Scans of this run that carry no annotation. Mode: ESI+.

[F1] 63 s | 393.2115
89.0605, 2 / 109.0264, 2
132.9953, 2 / 146.9905, 2
149.0283, 4 / 150.0250, 2
166.0112, 2 / 171.1360, 2
176.0272, 2 / 199.0885, 2
208.0665, 2 / 227.1989, 2
229.9336, 2 / 234.1083, 2
239.0863, 2 / 244.9937, 2
285.1075, 2 / 327.1764, 2
329.1745, 2 / 329.7207, 2
347.9580, 2 / 348.1909, 2
363.8231, 2 / 364.3420, 2
364.9427, 2 / 369.2233, 2
391.1933, 25 / 393.2129, 100

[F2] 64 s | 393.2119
110.1070, 2 / 149.0281, 4
166.0034, 2 / 167.0342, 6
181.0457, 3 / 223.0776, 2
225.1822, 3 / 226.1756, 3
227.2114, 3 / 233.1157, 2
240.9233, 3 / 259.0772, 2
262.8994, 2 / 311.1671, 2
313.1487, 2 / 327.1681, 3
336.1653, 2 / 344.8360, 2
347.1973, 4 / 349.1478, 2
365.2684, 3 / 371.1959, 4
377.0881, 2 / 385.9941, 2
388.7498, 2 / 391.1983, 32
391.2967, 2 / 393.2111, 100

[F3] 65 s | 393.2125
80.0575, 2 / 90.9491, 3
110.0608, 3 / 133.0853, 4
149.0294, 3 / 149.1161, 3
158.1169, 2 / 183.9110, 2
219.0585, 3 / 221.0347, 2
255.9359, 3 / 264.8065, 3
285.8641, 3 / 287.0096, 3
293.0943, 3 / 307.1412, 2
314.8762, 3 / 315.8704, 2
317.0078, 2 / 332.1923, 2
342.7017, 3 / 347.1863, 15
354.3827, 5 / 365.1969, 3
369.1792, 2 / 389.9431, 2
391.1939, 40 / 393.2121, 100

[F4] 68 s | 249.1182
103.0615, 17 / 117.9722, 16
119.0010, 19 / 147.0484, 10
148.0564, 12 / 173.0718, 14
173.9953, 4 / 174.9271, 9
176.1062, 16 / 190.0490, 16
221.9291, 13 / 227.0986, 14
249.1178, 100

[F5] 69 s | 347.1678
84.0485, 10 / 133.0859, 5
142.0638, 7 / 142.9846, 9
163.1457, 5 / 181.0498, 6
224.0262, 5 / 242.9029, 5
249.0189, 4 / 274.9879, 9
283.2690, 7 / 301.8582, 7
303.1014, 8 / 319.1415, 5
320.0456, 8 / 345.1426, 12
345.1841, 5 / 347.1692, 100

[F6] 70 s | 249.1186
160.0669, 20 / 181.0403, 16
183.0785, 5 / 195.1361, 17
200.1681, 15 / 215.0231, 11
227.1080, 14 / 231.1202, 18
241.0314, 12 / 249.1174, 100

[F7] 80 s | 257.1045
89.0593, 16 / 114.9479, 15
128.9523, 20 / 133.0887, 18
147.0390, 35 / 148.0381, 23
153.1269, 17 / 160.0489, 32
161.0482, 19 / 167.0880, 14
168.0591, 16 / 177.0119, 25
178.0078, 14 / 178.9998, 31
182.0533, 17 / 183.0790, 47
189.0478, 14 / 204.0700, 37
205.0863, 20 / 207.0527, 28
214.9360, 22 / 225.0854, 17
232.9342, 15 / 233.0286, 18
239.1461, 21 / 249.0446, 15
253.1784, 17 / 257.1023, 100

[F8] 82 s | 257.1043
83.0483, 17 / 87.0489, 15
121.9662, 15 / 133.9762, 15
138.0360, 17 / 139.0540, 16
139.0736, 14 / 151.0324, 14
153.1672, 14 / 160.0470, 48
161.0673, 17 / 169.9312, 14
175.0134, 16 / 178.9937, 25
181.0398, 21 / 182.0559, 80
183.0802, 16 / 204.0769, 74
204.9316, 14 / 207.0523, 14
208.9932, 16 / 212.0794, 15
222.9219, 15 / 227.1065, 21
230.1654, 15 / 231.9311, 15
233.0518, 15 / 257.1041, 100

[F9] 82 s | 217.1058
105.0473, 9 / 118.9137, 12
133.9617, 11 / 167.9718, 5
194.9989, 9 / 217.1058, 100

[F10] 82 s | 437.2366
115.9597, 5 / 121.0494, 4
125.1296, 2 / 198.0496, 3
222.1472, 6 / 277.0705, 6
280.9805, 6 / 282.0702, 3
296.9558, 5 / 303.8451, 3
319.1489, 4 / 337.2088, 2
347.1878, 3 / 352.0986, 7
352.7259, 6 / 359.8923, 3
372.8319, 3 / 391.1780, 3
391.8887, 3 / 393.1667, 4
410.4058, 4 / 418.8143, 4
419.8466, 3 / 434.7664, 2
435.1887, 7 / 435.2277, 19
435.3100, 3 / 437.2389, 100

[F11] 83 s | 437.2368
133.9684, 4 / 145.0497, 3
168.0787, 3 / 188.9217, 2
202.0070, 6 / 227.0004, 5
257.1124, 4 / 262.0965, 3
296.7703, 3 / 300.0993, 3
329.9671, 3 / 335.1638, 2
346.0602, 3 / 347.1943, 4
350.2341, 2 / 350.7713, 4
367.0818, 4 / 375.4384, 2
375.9687, 4 / 376.0791, 6
379.2075, 3 / 386.2708, 2
404.8860, 3 / 419.2623, 4
431.4797, 3 / 435.2213, 37
435.7205, 1 / 437.2388, 100

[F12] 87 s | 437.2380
171.0642, 6 / 171.1035, 4
179.0506, 4 / 179.1399, 5
194.8828, 5 / 207.9576, 3
210.9470, 5 / 248.0374, 4
310.8111, 5 / 333.2280, 4
340.0198, 4 / 342.1508, 4
345.0099, 6 / 347.1872, 4
347.8820, 4 / 348.1908, 4
348.8043, 4 / 357.3292, 5
365.8706, 3 / 366.3790, 5
375.2042, 5 / 390.0063, 3
394.7030, 5 / 394.8514, 5
406.7889, 4 / 413.1192, 3
435.2183, 23 / 437.2388, 100

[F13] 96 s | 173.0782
84.9579, 10 / 90.9030, 8
97.9833, 14 / 102.9703, 18
116.0120, 13 / 122.0191, 14
131.9298, 13 / 132.0007, 15
145.0755, 13 / 147.0738, 12
148.9759, 10 / 149.9389, 11
149.9631, 8 / 150.0165, 18
151.8847, 7 / 154.0859, 41
155.0926, 5 / 155.9757, 18
158.1338, 6 / 159.0847, 26
162.0068, 11 / 163.9763, 11
173.0761, 100

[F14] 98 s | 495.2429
89.0567, 1 / 131.0694, 1
188.1069, 1 / 216.0043, 1
243.1076, 1 / 263.8721, 1
283.1877, 1 / 286.0010, 1
297.0079, 2 / 298.9452, 1
305.1617, 2 / 318.0496, 2
319.1917, 1 / 338.1841, 1
345.1593, 1 / 404.0446, 1
412.1091, 2 / 424.7362, 1
435.1799, 1 / 437.2417, 13
438.2485, 1 / 452.1685, 1
453.2016, 1 / 459.8055, 1
471.7372, 1 / 473.0969, 1
493.2286, 1 / 495.2426, 100

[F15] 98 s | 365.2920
87.0413, 6 / 156.1369, 73
157.1485, 9 / 161.0139, 5
183.1497, 100 / 184.1498, 17
195.1167, 11 / 200.1746, 5
217.9866, 3 / 226.9068, 6
227.9924, 4 / 287.1416, 10
315.8810, 5 / 320.1467, 6
322.9735, 7 / 324.8850, 6
327.8504, 11 / 337.0733, 4
337.2171, 6 / 337.8332, 7
341.8819, 9 / 355.9742, 5
358.2415, 5 / 359.2414, 8
363.1613, 7 / 363.2220, 7

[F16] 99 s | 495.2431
87.0460, 2 / 103.0393, 1
105.0633, 2 / 117.0893, 2
132.0490, 2 / 153.1323, 2
187.0556, 1 / 232.9892, 1
246.1781, 2 / 256.9269, 1
311.2176, 1 / 324.1033, 2
363.0797, 1 / 367.7621, 1
380.0488, 1 / 387.1757, 1
402.7993, 1 / 420.7889, 1
432.3350, 1 / 437.2370, 9
438.2512, 5 / 442.8768, 2
443.9444, 1 / 452.9096, 2
474.3702, 1 / 493.2238, 1
493.2600, 1 / 495.2415, 100

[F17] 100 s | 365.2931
90.9377, 4 / 100.0771, 5
105.0694, 7 / 156.1395, 40
183.1492, 100 / 184.1562, 12
205.0422, 3 / 209.0099, 7
220.8979, 5 / 231.0856, 5
235.1294, 4 / 240.0807, 7
261.7838, 6 / 264.0186, 4
280.8984, 6 / 287.8898, 5
305.2048, 7 / 317.1514, 5
321.8703, 6 / 337.2083, 12
341.1573, 8 / 341.2536, 6
342.0005, 5 / 357.2271, 5
359.9018, 4 / 363.1436, 5
363.1893, 7

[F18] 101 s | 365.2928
85.0849, 8 / 100.0724, 6
102.0528, 8 / 110.9703, 6
111.9632, 8 / 121.1023, 17
138.1337, 7 / 154.1246, 7
155.8159, 8 / 156.1390, 100
157.1146, 6 / 183.1481, 98
200.9494, 8 / 205.1404, 8
223.1296, 8 / 275.1546, 10
279.1640, 9 / 295.8581, 6
302.0449, 7 / 304.0197, 10
307.0788, 6 / 317.8405, 8
333.9014, 9 / 339.2190, 10
347.3557, 6 / 353.1651, 6
359.2544, 6 / 363.1607, 10

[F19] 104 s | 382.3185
84.9583, 4 / 85.0613, 5
89.0620, 6 / 120.0424, 5
130.1622, 4 / 131.0016, 5
136.9563, 4 / 156.1412, 26
163.0000, 5 / 177.9829, 5
182.0182, 4 / 183.1487, 100
184.1524, 12 / 193.1198, 6
204.1203, 6 / 205.1341, 6
208.0213, 5 / 237.0650, 5
293.1931, 5 / 295.8364, 4
297.9638, 6 / 304.8773, 6
323.2617, 5 / 334.1620, 5
349.1830, 8 / 358.0834, 5
367.2353, 5 / 371.1555, 4

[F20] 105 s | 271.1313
114.0876, 6 / 138.1251, 5
145.0125, 6 / 148.0567, 7
148.1076, 4 / 152.0051, 4
163.0299, 13 / 171.0673, 8
174.0726, 7 / 181.0376, 12
188.0127, 5 / 190.9620, 5
206.8984, 5 / 207.0532, 12
225.0747, 8 / 229.2014, 9
233.0731, 8 / 234.0542, 3
236.1615, 10 / 238.8937, 6
242.0904, 6 / 246.9193, 6
251.0830, 19 / 251.2357, 5
262.9807, 7 / 268.8038, 5
271.1315, 100

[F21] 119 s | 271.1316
133.0178, 8 / 137.0150, 6
139.0542, 7 / 163.0276, 7
174.0705, 7 / 177.0437, 6
181.0368, 6 / 198.9633, 9
208.1367, 10 / 211.0403, 4
225.0720, 7 / 227.0645, 6
228.8865, 7 / 233.0737, 15
236.1893, 6 / 248.8962, 7
249.1167, 13 / 251.0789, 16
260.7414, 4 / 271.1326, 100

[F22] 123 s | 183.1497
97.9677, 65 / 108.9616, 3
112.9679, 5 / 113.0592, 3
113.9629, 36 / 114.8523, 2
115.9796, 10 / 116.9716, 4
129.9548, 4 / 131.9756, 35
133.9898, 5 / 136.9525, 6
141.9577, 70 / 146.9825, 3
147.0839, 2 / 149.9807, 4
153.9547, 4 / 154.9904, 6
156.1382, 62 / 157.9769, 3
159.9690, 100 / 160.9744, 10
161.0950, 4 / 161.9752, 4
167.9931, 4 / 174.9701, 2
177.9819, 25 / 183.1517, 52

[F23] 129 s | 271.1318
100.9903, 12 / 126.0428, 11
143.0026, 10 / 145.0244, 13
146.0134, 3 / 150.0486, 12
163.0270, 13 / 181.0385, 7
199.0480, 6 / 225.0648, 9
227.1076, 18 / 229.0994, 8
232.0534, 8 / 242.0488, 7
249.1175, 28 / 251.0830, 24
255.0708, 5 / 271.1317, 100

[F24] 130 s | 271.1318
89.0593, 25 / 95.0859, 15
100.9883, 18 / 119.0054, 13
131.0846, 11 / 148.0609, 13
161.0636, 18 / 163.0246, 13
181.0338, 10 / 189.0395, 16
207.0577, 36 / 225.0687, 17
233.0656, 11 / 251.0765, 21
271.1337, 100

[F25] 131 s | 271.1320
84.0425, 13 / 89.0643, 14
107.0819, 12 / 113.0337, 5
119.0011, 6 / 125.0418, 16
145.0166, 27 / 148.0578, 9
152.9793, 8 / 161.0114, 9
161.0615, 13 / 163.0287, 20
165.9651, 11 / 171.0357, 11
189.0394, 5 / 195.9696, 9
207.0536, 14 / 221.1549, 12
230.0835, 10 / 244.0158, 4
247.0133, 10 / 247.0671, 11
251.0588, 10 / 251.0839, 32
257.0618, 5 / 264.9173, 10
271.1311, 100

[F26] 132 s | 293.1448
89.0576, 7 / 100.9907, 4
144.0789, 5 / 145.0206, 10
161.0684, 5 / 163.0203, 8
167.0615, 4 / 177.0449, 4
181.0387, 12 / 183.0807, 11
188.0443, 6 / 189.0448, 9
202.1067, 4 / 207.0517, 11
209.0535, 5 / 218.0882, 5
221.0706, 4 / 225.0689, 4
247.9682, 5 / 251.0806, 25
252.0749, 4 / 256.0930, 7
263.0415, 5 / 265.2744, 6
269.0847, 4 / 269.9943, 6
277.1037, 8 / 293.1458, 100

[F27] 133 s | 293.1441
95.0867, 5 / 119.0023, 6
131.9512, 4 / 139.0504, 9
142.0551, 4 / 143.8639, 6
145.0141, 4 / 161.0626, 4
163.0086, 5 / 163.0271, 15
177.0457, 5 / 181.0389, 16
189.0517, 5 / 195.0641, 6
196.0079, 4 / 196.0888, 6
205.0927, 7 / 207.0593, 6
225.0673, 8 / 227.0580, 4
227.1043, 8 / 233.0691, 14
246.1284, 7 / 251.0793, 12
271.1311, 4 / 274.8831, 4
277.0970, 17 / 293.1450, 100

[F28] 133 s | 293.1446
89.0565, 3 / 95.0823, 2
119.0005, 3 / 126.0421, 5
137.0053, 2 / 145.0170, 4
146.0217, 2 / 148.0563, 3
152.0648, 4 / 155.9751, 3
161.0603, 10 / 162.0603, 3
163.0273, 24 / 174.0731, 4
181.0402, 6 / 183.0770, 4
189.0470, 5 / 196.0889, 5
206.9823, 4 / 207.0556, 24
219.0859, 2 / 225.0594, 7
233.0706, 3 / 251.0814, 24
271.1268, 7 / 277.0902, 3
287.1635, 2 / 293.1447, 100

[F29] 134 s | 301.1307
89.0621, 57 / 90.0619, 17
133.0862, 18 / 138.0344, 37
147.0385, 100 / 150.9687, 16
159.0492, 24 / 160.0487, 61
160.9884, 16 / 176.9827, 32
179.0003, 58 / 181.0377, 27
181.0612, 21 / 182.0588, 75
183.0640, 25 / 196.0010, 17
201.2393, 21 / 203.0698, 21
204.0701, 33 / 205.0179, 35
206.0683, 15 / 222.0202, 19
223.0296, 35 / 231.0403, 16
235.0911, 45 / 249.0468, 49
293.0741, 16 / 301.1298, 56

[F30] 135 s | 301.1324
89.0588, 87 / 90.0631, 22
134.9740, 25 / 138.0325, 44
139.0365, 25 / 147.0374, 89
160.0478, 46 / 163.0270, 25
179.0020, 88 / 182.0589, 100
183.0609, 22 / 202.9971, 28
203.0741, 69 / 203.1438, 35
204.0716, 34 / 205.0175, 73
205.0979, 25 / 222.0185, 28
223.0280, 24 / 224.0383, 25
225.0895, 28 / 235.0924, 71
248.0356, 30 / 249.0447, 96
251.0805, 22 / 263.0585, 36
293.0663, 37 / 301.1288, 61

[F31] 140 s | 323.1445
89.0586, 80 / 116.9637, 19
118.9808, 15 / 134.9774, 20
147.0387, 100 / 160.0475, 78
160.9892, 21 / 163.0076, 13
176.9899, 27 / 179.0035, 62
181.0607, 15 / 182.0591, 91
183.0759, 21 / 192.0061, 22
193.0165, 22 / 203.0178, 19
203.0646, 13 / 204.0720, 79
205.0151, 59 / 207.0600, 14
222.0218, 39 / 226.0907, 18
235.0973, 20 / 247.0502, 17
249.0438, 32 / 265.1007, 13
293.0686, 18 / 323.1420, 25

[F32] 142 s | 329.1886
87.0457, 6 / 89.0588, 100
102.0675, 2 / 107.0714, 6
111.0739, 2 / 125.0210, 2
133.0853, 40 / 134.0909, 3
135.0988, 3 / 144.0771, 36
145.0736, 2 / 166.0906, 13
175.0942, 9 / 177.1142, 39
178.1162, 4 / 182.0658, 2
188.1144, 2 / 219.1158, 2
221.1114, 2 / 221.1389, 10
263.1161, 2 / 265.1658, 2
283.1810, 5 / 284.1787, 3
287.1505, 2 / 309.1794, 3
309.2003, 2 / 329.1870, 3

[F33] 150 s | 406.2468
80.0537, 16 / 87.0430, 11
89.0589, 100 / 90.0617, 4
102.0668, 22 / 107.0685, 6
111.0721, 4 / 124.0801, 21
131.0695, 3 / 133.0852, 75
134.0890, 4 / 142.0907, 2
144.0768, 4 / 146.0938, 7
155.0990, 9 / 164.1034, 4
166.0876, 2 / 168.1083, 2
175.0967, 1 / 177.1121, 23
178.1158, 3 / 188.1025, 1
199.1275, 1 / 221.1391, 3
239.1468, 2 / 327.1982, 1
403.7097, 5 / 404.2061, 3

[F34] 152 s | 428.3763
80.0758, 16 / 87.0664, 10
89.0831, 100 / 90.0870, 5
102.0952, 23 / 107.0984, 4
111.1032, 4 / 117.1219, 2
124.1136, 23 / 131.1056, 3
133.1217, 87 / 134.1251, 6
144.1162, 5 / 146.1335, 10
155.1409, 13 / 164.1499, 3
166.1351, 5 / 168.1542, 2
175.1436, 2 / 177.1602, 33
178.1636, 3 / 188.1544, 3
199.1790, 3 / 221.1977, 5
239.2129, 2 / 283.2517, 2
425.8390, 6 / 426.3439, 2

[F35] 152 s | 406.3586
80.0758, 27 / 87.0676, 5
89.0827, 100 / 90.0879, 2
102.0949, 22 / 107.1007, 4
111.1022, 2 / 124.1140, 26
131.1061, 2 / 133.1215, 82
134.1266, 3 / 135.1369, 2
142.1292, 4 / 144.1150, 2
146.1332, 12 / 155.1406, 14
164.1489, 5 / 166.1361, 4
168.1527, 3 / 174.1205, 1
175.1412, 2 / 177.1600, 26
199.1791, 3 / 221.1961, 6
239.2159, 2 / 265.2350, 1
283.2519, 3 / 403.8072, 1

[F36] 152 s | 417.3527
80.0747, 4 / 87.0661, 8
89.0831, 100 / 90.0869, 7
102.0941, 5 / 107.0975, 5
111.1018, 5 / 117.1230, 2
120.1108, 2 / 124.1146, 4
133.1215, 51 / 134.1247, 6
144.1154, 26 / 145.1193, 2
146.1321, 3 / 155.1400, 3
164.1492, 2 / 166.1364, 15
175.1445, 5 / 177.1600, 30
188.1555, 11 / 199.1796, 2
221.1963, 7 / 243.2184, 2
254.2081, 4 / 283.2535, 5
375.3036, 2 / 415.3118, 4

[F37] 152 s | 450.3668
80.0758, 7 / 87.0665, 6
89.0832, 61 / 90.0857, 3
102.0948, 14 / 107.0991, 3
111.1022, 2 / 124.1142, 9
131.1055, 3 / 133.1211, 43
144.1158, 6 / 146.1323, 6
155.1405, 5 / 164.1488, 2
166.1352, 8 / 168.1549, 2
175.1447, 2 / 177.1591, 19
178.1641, 2 / 188.1534, 3
199.1783, 1 / 210.1727, 1
221.1994, 3 / 251.1470, 2
447.3552, 6 / 447.8595, 8
448.3569, 2 / 450.3647, 100

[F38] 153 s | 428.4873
80.0966, 18 / 87.0892, 10
89.1061, 100 / 90.1104, 3
102.1211, 26 / 107.1266, 3
111.1318, 5 / 117.1523, 2
124.1461, 22 / 131.1398, 5
133.1557, 84 / 134.1603, 3
142.1662, 3 / 144.1535, 2
146.1713, 11 / 155.1807, 12
164.1914, 2 / 166.1771, 1
168.1955, 3 / 175.1918, 2
177.2055, 29 / 188.2038, 2
199.2312, 2 / 219.2373, 2
221.2544, 3 / 239.2729, 2
283.3230, 2 / 425.9472, 3

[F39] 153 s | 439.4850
80.0960, 5 / 87.0893, 13
89.1061, 100 / 90.1100, 7
102.1223, 4 / 107.1257, 3
111.1298, 2 / 117.1539, 3
122.1275, 2 / 124.1465, 6
131.1361, 2 / 133.1555, 78
134.1612, 3 / 144.1527, 33
146.1730, 3 / 155.1821, 9
164.1882, 2 / 166.1781, 22
175.1891, 3 / 177.2053, 37
178.2079, 3 / 188.2038, 6
199.2326, 3 / 210.2250, 4
221.2555, 12 / 265.3037, 4
283.3238, 7 / 437.4511, 2

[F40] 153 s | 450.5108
80.0960, 15 / 87.0895, 11
89.1061, 100 / 90.1096, 7
102.1210, 23 / 107.1267, 4
111.1313, 4 / 124.1460, 18
131.1396, 3 / 133.1557, 97
134.1588, 3 / 142.1655, 3
144.1527, 4 / 146.1723, 8
155.1814, 12 / 164.1905, 2
166.1755, 5 / 168.1953, 3
175.1892, 2 / 177.2052, 37
188.2035, 3 / 199.2305, 4
221.2534, 7 / 239.2746, 3
283.3245, 4 / 447.4700, 5
447.9692, 7 / 448.4758, 2

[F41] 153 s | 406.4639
80.0966, 27 / 85.0889, 2
87.0880, 9 / 88.0944, 3
89.1058, 100 / 90.1095, 5
102.1215, 24 / 107.1260, 3
111.1317, 4 / 124.1460, 30
131.1401, 3 / 133.1561, 70
134.1595, 3 / 146.1722, 7
151.1739, 3 / 155.1818, 14
164.1913, 4 / 168.1957, 3
171.0909, 2 / 177.2056, 32
178.2058, 3 / 188.2011, 3
221.2596, 2 / 283.3176, 3
293.3463, 3 / 347.3654, 2
403.9171, 3 / 404.4466, 3

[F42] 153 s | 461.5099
80.0965, 5 / 87.0895, 7
89.1058, 100 / 90.1102, 6
102.1206, 5 / 107.1255, 3
117.1545, 2 / 124.1455, 5
131.1393, 4 / 133.1559, 71
134.1612, 2 / 144.1532, 33
146.1709, 4 / 155.1825, 6
166.1781, 19 / 175.1885, 5
177.2058, 33 / 178.2095, 3
188.2032, 9 / 199.2336, 2
210.2318, 2 / 221.2535, 10
222.2641, 2 / 239.2734, 2
283.3241, 7 / 309.3520, 2
437.4659, 2 / 458.4729, 2

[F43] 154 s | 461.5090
80.0956, 4 / 87.0889, 8
89.1062, 100 / 90.1098, 5
102.1208, 7 / 107.1260, 4
111.1322, 4 / 117.1534, 3
124.1450, 5 / 131.1387, 3
133.1560, 64 / 134.1597, 6
144.1532, 32 / 146.1704, 3
155.1812, 7 / 166.1782, 16
175.1873, 3 / 177.2059, 34
178.2110, 2 / 188.2031, 14
199.2277, 2 / 210.2285, 5
221.2546, 10 / 239.2734, 2
265.3002, 2 / 283.3240, 8
309.3550, 2 / 391.4059, 2

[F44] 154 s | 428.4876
80.0964, 19 / 87.0896, 19
89.1066, 100 / 91.1136, 3
102.1209, 19 / 107.1263, 4
111.1292, 7 / 117.1495, 3
124.1440, 21 / 131.1398, 7
133.1560, 62 / 134.1574, 2
142.1666, 4 / 144.1529, 3
146.1700, 7 / 155.1804, 14
164.1914, 2 / 166.1773, 4
168.1966, 3 / 175.1932, 2
177.2070, 19 / 178.2125, 3
188.2026, 3 / 199.2341, 4
221.2527, 3 / 239.2725, 3
327.3713, 3 / 425.9425, 2

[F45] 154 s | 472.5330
80.0964, 16 / 87.0890, 11
89.1062, 100 / 90.1102, 6
102.1208, 19 / 107.1270, 3
111.1311, 3 / 117.1518, 2
124.1458, 22 / 131.1393, 5
133.1557, 69 / 134.1599, 6
142.1666, 2 / 144.1535, 5
146.1721, 10 / 155.1808, 15
164.1916, 5 / 166.1778, 10
168.1935, 2 / 177.2058, 29
178.2075, 2 / 188.2041, 3
199.2297, 2 / 221.2557, 7
283.3261, 4 / 469.4962, 8
469.9943, 7 / 470.4987, 4

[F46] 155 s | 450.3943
80.0746, 12 / 87.0664, 6
89.0827, 100 / 90.0862, 3
102.0944, 18 / 107.0981, 5
111.1004, 6 / 120.1095, 2
124.1128, 19 / 131.1055, 2
133.1210, 84 / 134.1237, 5
142.1303, 2 / 144.1143, 2
146.1310, 8 / 155.1405, 13
164.1506, 2 / 168.1532, 3
175.1417, 4 / 177.1600, 20
178.1629, 3 / 195.1753, 2
199.1778, 3 / 221.2003, 3
239.2142, 2 / 447.3658, 3
447.8527, 3 / 448.3558, 3

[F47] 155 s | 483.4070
80.0745, 6 / 87.0670, 13
89.0827, 100 / 90.0870, 3
102.0934, 9 / 107.0975, 3
117.1216, 4 / 124.1122, 6
131.1050, 4 / 133.1208, 75
134.1255, 4 / 144.1154, 36
146.1319, 5 / 155.1399, 9
164.1495, 3 / 166.1344, 40
175.1406, 6 / 177.1588, 39
178.1627, 2 / 188.1533, 11
199.1782, 3 / 210.1718, 5
221.1971, 14 / 265.2353, 3
283.2477, 8 / 309.2726, 3
480.3763, 3 / 481.3796, 4

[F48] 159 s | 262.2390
88.0750, 3 / 89.0844, 2
102.0898, 5 / 107.0499, 1
126.1000, 1 / 137.0949, 2
156.1788, 2 / 157.1831, 2
159.1073, 1 / 200.1035, 2
200.2036, 21 / 201.2037, 2
215.0751, 1 / 244.2266, 1
262.2398, 100

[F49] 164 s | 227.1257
109.0641, 8 / 127.9844, 12
145.0968, 10 / 149.0951, 8
150.0992, 12 / 153.0080, 8
163.1148, 23 / 181.9537, 9
202.1207, 11 / 227.1256, 100

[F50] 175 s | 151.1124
109.0604, 20 / 109.0999, 15
123.1148, 14 / 135.1201, 18
138.8891, 17 / 151.1138, 100

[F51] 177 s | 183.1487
80.0548, 15 / 95.0834, 16
123.0758, 15 / 156.1370, 100
159.9676, 17 / 177.9823, 13
183.1461, 67

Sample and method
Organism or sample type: Homo sapiens
Mass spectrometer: maXis
Study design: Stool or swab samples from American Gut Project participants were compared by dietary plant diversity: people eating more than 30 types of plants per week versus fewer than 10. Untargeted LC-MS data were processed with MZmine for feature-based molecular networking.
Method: maXis QTOF LC-MS
Data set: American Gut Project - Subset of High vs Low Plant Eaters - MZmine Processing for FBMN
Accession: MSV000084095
